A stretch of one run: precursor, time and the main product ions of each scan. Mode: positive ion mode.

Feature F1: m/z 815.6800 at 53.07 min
184.0086: 10000
184.9997: 2185
186.0086: 563
630.5482: 866
756.6208: 228
796.7632: 360
797.7189: 1888

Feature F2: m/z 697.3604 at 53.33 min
305.2670: 1355
311.2762: 232
323.2852: 7090
339.9982: 1580
573.6055: 293
585.4288: 841
641.4950: 10000
678.6285: 296
680.1895: 7324

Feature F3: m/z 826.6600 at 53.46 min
184.0192: 10000
184.9726: 955
186.0261: 302
627.5549: 4119
685.7332: 346
767.6048: 364
783.5438: 249
808.6850: 1279

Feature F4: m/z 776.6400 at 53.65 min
184.0298: 10000
185.0154: 2537
186.0113: 958
385.2546: 577
392.2653: 1626
652.6213: 2167
758.6487: 270

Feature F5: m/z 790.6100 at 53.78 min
184.0425: 2925
185.0374: 749
186.0312: 310
605.5536: 10000
606.4454: 212
649.5684: 1114
731.5612: 215

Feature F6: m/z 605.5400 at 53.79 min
135.0316: 743
137.0578: 496
149.0766: 557
151.0914: 654
153.0721: 301
163.1721: 441
165.1361: 547
193.1288: 260
247.1794: 2092
248.2021: 663
249.1907: 778
264.2316: 402
265.2074: 10000
266.2165: 2948
267.2061: 3800
321.2346: 1916
322.2332: 545
323.2892: 535
339.2944: 551
340.2815: 965
341.2504: 1133
356.3387: 255
530.5388: 440
531.5261: 2328
549.4557: 1287
586.7986: 412
587.6042: 1335
588.6533: 317

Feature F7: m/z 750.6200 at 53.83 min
184.0183: 10000
185.0236: 3010
186.0302: 1206
359.3353: 257
361.2419: 392
364.2311: 2632
387.2771: 1121
390.2695: 1833
392.3076: 836
609.5509: 482
732.6259: 880

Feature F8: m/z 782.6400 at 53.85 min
184.0201: 580
264.2315: 395
362.2680: 278
390.2652: 452
393.3150: 269
420.3291: 789
421.3142: 1404
422.3174: 786
446.3368: 399
590.6233: 580
599.5629: 234
602.5911: 10000
603.2720: 398
604.5800: 1107
620.5789: 4500
641.5913: 1277
723.4865: 1405
764.5972: 612

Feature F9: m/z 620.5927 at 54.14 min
264.3217: 631
282.2352: 287
356.4178: 403
398.3315: 231
565.3380: 240
590.6002: 2091
602.6084: 10000
603.5695: 825

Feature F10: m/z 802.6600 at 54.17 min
184.0002: 6167
184.9877: 1050
186.0043: 331
418.3319: 328
442.3231: 228
603.5280: 556
617.6129: 222
659.5930: 728
660.5952: 969
661.6050: 10000
662.6367: 259
759.5288: 2695
760.5486: 575
784.6197: 314

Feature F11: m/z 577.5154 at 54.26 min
121.0174: 457
123.1136: 670
135.0452: 910
137.0172: 557
139.0472: 210
149.0631: 800
151.0636: 717
163.0927: 410
165.1220: 600
177.1394: 264
191.1219: 261
221.1494: 577
237.1628: 1218
239.1704: 4993
247.1951: 2518
265.2013: 10000
266.1418: 391
267.2594: 451
303.2014: 386
313.2545: 1721
321.2194: 2549
341.2937: 1189
485.5481: 275
503.4818: 1728
521.4474: 762
559.4919: 834
560.3420: 210
568.9966: 531

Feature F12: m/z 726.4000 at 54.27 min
333.3276: 897
334.3231: 2415
339.9863: 2017
340.9686: 627
351.3246: 3655
352.3282: 10000
363.2657: 603
364.2332: 1750
365.2399: 565
366.2461: 254
390.2243: 240
585.5088: 678
666.5355: 493
667.5032: 403
683.5330: 293
707.7876: 424
709.2438: 8398

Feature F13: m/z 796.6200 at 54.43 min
184.0334: 8423
184.9418: 546
613.6249: 457
614.6604: 205
615.6974: 419
616.6638: 324
655.6078: 4656
736.6147: 826
737.6050: 10000
753.5926: 446
779.4852: 217
796.6317: 210

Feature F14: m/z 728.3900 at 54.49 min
333.3416: 638
334.3081: 2083
335.3624: 482
336.3723: 409
337.3242: 742
339.3214: 1705
341.0080: 327
341.9364: 1400
343.0278: 405
351.3135: 3848
352.3194: 10000
353.3068: 1873
354.3277: 1870
364.3127: 668
390.2726: 8101
392.2835: 3857
587.6595: 419
668.5487: 238
669.4858: 614
685.4228: 320
710.5602: 2632
711.3572: 9219

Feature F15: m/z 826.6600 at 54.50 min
183.9974: 10000
184.9509: 919
627.5411: 4316
685.5988: 3564
766.5721: 266
767.5566: 587
808.6749: 375

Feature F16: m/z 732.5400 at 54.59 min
184.0123: 10000
339.2497: 287
340.2566: 490
341.2305: 251
365.2108: 243
392.2629: 1237
393.2653: 1825
394.2769: 1113
591.5499: 9087
592.2077: 464
714.5770: 679

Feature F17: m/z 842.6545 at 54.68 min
183.9989: 10000
184.9958: 220
459.2677: 222
505.2560: 254
657.6490: 1218
783.5411: 1229
784.5527: 341
824.6283: 233
825.5692: 230

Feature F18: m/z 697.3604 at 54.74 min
305.2794: 1746
311.3013: 489
323.2942: 8296
339.9863: 2212
473.3043: 206
573.4998: 982
599.5760: 386
641.5351: 2532
678.8716: 439
680.1377: 10000

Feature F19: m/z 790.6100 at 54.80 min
184.0121: 5571
185.0061: 1053
186.0009: 512
605.5416: 10000
649.5403: 987
731.5436: 236
772.6974: 264

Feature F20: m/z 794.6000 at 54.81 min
183.9956: 10000
185.0372: 266
264.1788: 550
265.1749: 432
389.2825: 382
406.2313: 878
434.2906: 339
523.5089: 236
526.3154: 278
612.6238: 261
613.5970: 1577
614.6071: 814
615.6173: 255
631.6567: 533
632.5978: 313
653.5391: 5117
735.5301: 3372
776.5460: 370

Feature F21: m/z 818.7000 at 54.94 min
184.0240: 10000
185.0184: 2413
186.0289: 1289
434.4236: 320
633.6998: 396
638.6603: 200
759.5487: 856
799.7618: 452
800.7340: 758

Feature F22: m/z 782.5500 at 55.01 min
184.0206: 3364
363.2566: 1570
364.2308: 214
390.2902: 515
391.3009: 3228
392.2700: 9253
393.2927: 619
394.2837: 263
420.3091: 6387
421.3051: 755
422.3029: 380
446.2864: 258
599.4977: 1573
602.6066: 1968
604.6176: 205
620.5995: 785
627.5199: 245
641.5944: 6240
642.2501: 251
722.6931: 249
723.5173: 10000
724.6513: 206
764.5922: 2200

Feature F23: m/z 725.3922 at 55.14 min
333.2940: 2416
339.9536: 1829
351.3105: 10000
364.2392: 416
365.2645: 387
708.2714: 6313

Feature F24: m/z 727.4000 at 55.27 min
237.2258: 248
333.3767: 1954
334.3400: 510
335.2931: 1082
340.0490: 1153
340.9919: 690
342.0024: 1158
351.3323: 7646
352.3354: 3035
353.4034: 4578
363.3303: 492
364.2364: 2462
365.2984: 2134
366.2498: 227
367.2833: 216
390.3540: 330
585.8768: 337
586.5392: 1166
603.6297: 221
653.6077: 223
667.4693: 276
668.5338: 3135
670.5868: 232
671.5592: 436
684.5166: 398
710.1719: 10000

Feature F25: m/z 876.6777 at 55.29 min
184.0207: 10000
577.5022: 1140
592.5402: 300
603.5660: 618
691.7485: 569
693.6780: 232
735.6448: 5264
745.6933: 550
817.7193: 387
859.7791: 550

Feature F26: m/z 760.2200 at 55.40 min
184.0542: 10000
281.0106: 1493
282.0198: 652
283.0175: 845
340.9960: 219
429.1036: 548
430.0953: 400
431.0795: 840
503.1031: 724
504.1587: 773
505.1121: 1821

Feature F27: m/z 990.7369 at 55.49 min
306.3007: 639
352.3282: 624
523.4770: 699
605.6530: 1536
627.4373: 959
630.6694: 646
631.5489: 740
648.7673: 3438
662.0463: 743
665.6951: 2314
666.8326: 2047
688.7210: 1068
689.7445: 1769
691.7184: 1135
700.0277: 984
706.1597: 756
772.7554: 675
777.5515: 988
849.7288: 623
854.5886: 1570
913.6617: 1344
930.1771: 1036
931.1570: 2998
955.2236: 1544
958.9627: 856
972.8921: 10000
973.8137: 1261
977.8016: 2866

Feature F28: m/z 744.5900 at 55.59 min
184.0073: 9248
184.7935: 216
339.2461: 436
353.3158: 251
364.2069: 257
367.3419: 235
378.2496: 776
392.2572: 995
406.2874: 1848
420.3055: 490
504.3311: 640
603.5365: 10000
604.1996: 412
726.5773: 598

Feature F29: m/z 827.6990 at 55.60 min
184.0105: 10000
184.9465: 460
628.5174: 1267
685.6131: 209
686.6264: 2274
809.7056: 2245

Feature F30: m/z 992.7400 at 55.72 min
309.1298: 1410
382.3536: 1036
402.3820: 1051
418.4229: 1283
441.2108: 1311
545.4504: 1343
574.4401: 1097
625.5769: 890
635.7435: 2108
637.6548: 1423
647.6854: 1078
649.6879: 1081
650.5969: 865
663.6182: 1456
667.7614: 936
668.7068: 2456
764.6953: 894
792.2910: 2432
795.7617: 1431
822.8037: 900
828.8664: 1188
856.4184: 1605
857.7554: 1421
872.8013: 1970
948.7869: 1214
961.0822: 1010
974.8812: 10000
976.0643: 4480

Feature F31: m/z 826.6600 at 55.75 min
184.0233: 10000
184.9011: 490
627.5522: 4612
641.6100: 223
683.6408: 366
684.6395: 862
685.6407: 8516
767.5469: 363
808.6650: 331

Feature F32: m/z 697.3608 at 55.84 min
305.2753: 1273
323.2895: 8149
339.9717: 1998
573.5330: 581
599.5465: 336
641.5738: 1321
678.9230: 775
680.1312: 10000

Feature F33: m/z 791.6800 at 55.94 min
183.9932: 10000
185.0003: 2625
186.0081: 858
605.5352: 688
606.5545: 6802
650.5231: 1027
732.4863: 303
773.6833: 817

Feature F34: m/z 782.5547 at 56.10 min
184.0263: 2932
363.2792: 589
390.2938: 255
391.3092: 978
392.2883: 2451
393.2724: 375
420.3326: 3027
421.3312: 306
599.5297: 1682
602.6286: 947
620.6301: 470
641.6169: 2720
723.5117: 10000
724.5167: 390
764.6262: 854

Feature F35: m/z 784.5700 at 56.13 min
184.0053: 6890
339.2367: 1658
364.2352: 204
367.2796: 707
390.2479: 9014
391.4279: 207
392.2558: 355
393.2560: 353
395.3096: 2817
418.2794: 3477
420.2900: 285
421.3257: 388
422.3602: 240
446.3185: 10000
474.3541: 419
599.4929: 256
600.5694: 287
601.5121: 378
603.6441: 254
604.5930: 316
622.6403: 224
643.6202: 5718
724.5276: 2217
725.5117: 3650
766.5989: 3333

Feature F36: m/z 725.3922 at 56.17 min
333.3210: 2430
339.9650: 2014
351.3124: 10000
361.2315: 1099
362.2586: 1235
364.2386: 4612
365.2220: 3999
600.5508: 339
601.5342: 528
627.5097: 434
666.4880: 3049
669.4780: 1143
681.4948: 605
682.4684: 570
706.4808: 282
707.7454: 3218
708.3958: 4731

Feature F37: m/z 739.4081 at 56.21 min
265.2088: 699
303.2066: 338
339.9331: 1815
347.3204: 2581
365.3619: 10000
378.2708: 591
379.2641: 460
401.2365: 239
419.2299: 210
475.2384: 332
592.6857: 307
598.5552: 385
603.5673: 770
614.5986: 436
615.6823: 314
680.4841: 201
683.5904: 291
721.4055: 941
722.3671: 4297

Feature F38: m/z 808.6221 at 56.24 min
93.0695: 208
95.0851: 290
121.1004: 258
135.1161: 212
146.9810: 479
184.0724: 10000
262.2514: 201
264.2671: 593
322.3453: 579
389.3029: 3962
417.3339: 378
420.3211: 1066
625.5132: 402

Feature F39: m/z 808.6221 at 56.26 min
183.9958: 1058
389.2631: 3027
392.2717: 837
417.3093: 394
420.2825: 10000
421.2682: 214
446.3040: 208
625.4930: 219
628.5896: 878
646.6378: 340
667.5914: 1115
749.4824: 1438
790.6006: 1375

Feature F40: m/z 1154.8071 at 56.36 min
650.7373: 1444
668.6884: 10000
830.7458: 1180
992.7885: 1902
1136.8689: 444

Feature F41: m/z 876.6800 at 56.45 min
184.0126: 10000
184.8381: 229
526.3307: 654
566.5728: 217
575.6600: 206
577.5318: 1629
603.5240: 617
691.7144: 527
735.6450: 1507
745.6595: 406
817.6863: 751
858.7259: 315
859.7623: 420

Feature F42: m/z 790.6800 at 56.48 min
184.0245: 10000
184.9771: 1528
605.5699: 5063
649.5400: 701
772.6989: 785

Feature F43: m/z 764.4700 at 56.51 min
184.0009: 7095
185.0091: 1656
186.0207: 828
321.9753: 1953
322.9271: 542
378.2954: 605
387.3245: 302
389.3492: 1393
390.3718: 3965
406.7542: 256
407.3950: 2988
408.4015: 10000
579.5335: 781
623.4941: 3452
640.6019: 3796
747.2648: 5259

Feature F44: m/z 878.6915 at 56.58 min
184.0308: 10000
184.9527: 582
577.5961: 307
579.6615: 342
592.5984: 345
605.6161: 252
737.6519: 448
747.6581: 432
761.5807: 473
819.6198: 240
878.7013: 4539

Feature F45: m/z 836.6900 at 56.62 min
95.0850: 285
121.1004: 204
184.0722: 3364
252.2670: 217
264.2670: 1257
280.2980: 1749
292.2981: 10000
294.3136: 284
310.3085: 975
362.2747: 250
644.6301: 263
653.6017: 228
656.6303: 1053
658.6458: 642

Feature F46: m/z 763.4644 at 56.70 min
184.0269: 10000
185.0220: 2275
186.0402: 1110
321.9834: 1787
389.3850: 3889
407.4045: 8784
578.5658: 1938
617.7406: 208
639.7139: 317
745.6605: 739
746.4352: 2778

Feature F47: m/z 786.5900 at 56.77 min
184.0172: 10000
184.8752: 283
390.2414: 208
391.3492: 296
392.2702: 208
447.3418: 256
522.3575: 213
624.6338: 1904
645.6409: 2455
768.6497: 248

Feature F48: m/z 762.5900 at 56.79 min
184.0083: 10000
185.0004: 1699
185.9938: 706
577.5201: 1769
621.5702: 638

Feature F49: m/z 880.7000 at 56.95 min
184.0156: 10000
185.0013: 2512
186.0836: 876
579.6010: 272
593.5234: 246
594.5844: 247
607.6280: 278
739.6150: 422
862.5233: 406
863.5826: 1954

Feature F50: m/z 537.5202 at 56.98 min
99.0567: 729
113.0661: 895
123.0341: 436
127.0711: 1364
137.0834: 434
141.0844: 1659
151.0517: 373
155.0840: 2463
165.1047: 344
169.1361: 1686
179.1192: 297
183.1372: 1078
225.1902: 4167
239.1552: 1593
253.2648: 287
257.2264: 569
263.2346: 2686
270.2149: 272
281.2231: 10000
282.0870: 592
297.2467: 3210
299.2635: 246
309.2548: 537
313.2557: 289
504.0951: 938
518.6124: 454
519.9938: 4294
521.0830: 437

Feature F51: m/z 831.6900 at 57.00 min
184.0209: 10000
185.0114: 1288
186.0172: 516
669.6794: 927
690.6324: 216
705.4636: 274
787.5959: 212
788.5901: 338
813.7052: 2084

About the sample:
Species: Homo sapiens
MS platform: LTQ Orbitrap Velos
Study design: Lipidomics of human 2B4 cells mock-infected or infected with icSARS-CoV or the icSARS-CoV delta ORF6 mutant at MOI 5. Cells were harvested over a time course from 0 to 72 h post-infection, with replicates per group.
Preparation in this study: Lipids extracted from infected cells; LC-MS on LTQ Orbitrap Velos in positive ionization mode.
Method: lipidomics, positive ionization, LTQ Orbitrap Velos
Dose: MOI 5
Time: 72 h post-infection
Material: cells
Strain: 2B4
Treatment: icSARS-CoV delta ORF6 mutant infection
Study: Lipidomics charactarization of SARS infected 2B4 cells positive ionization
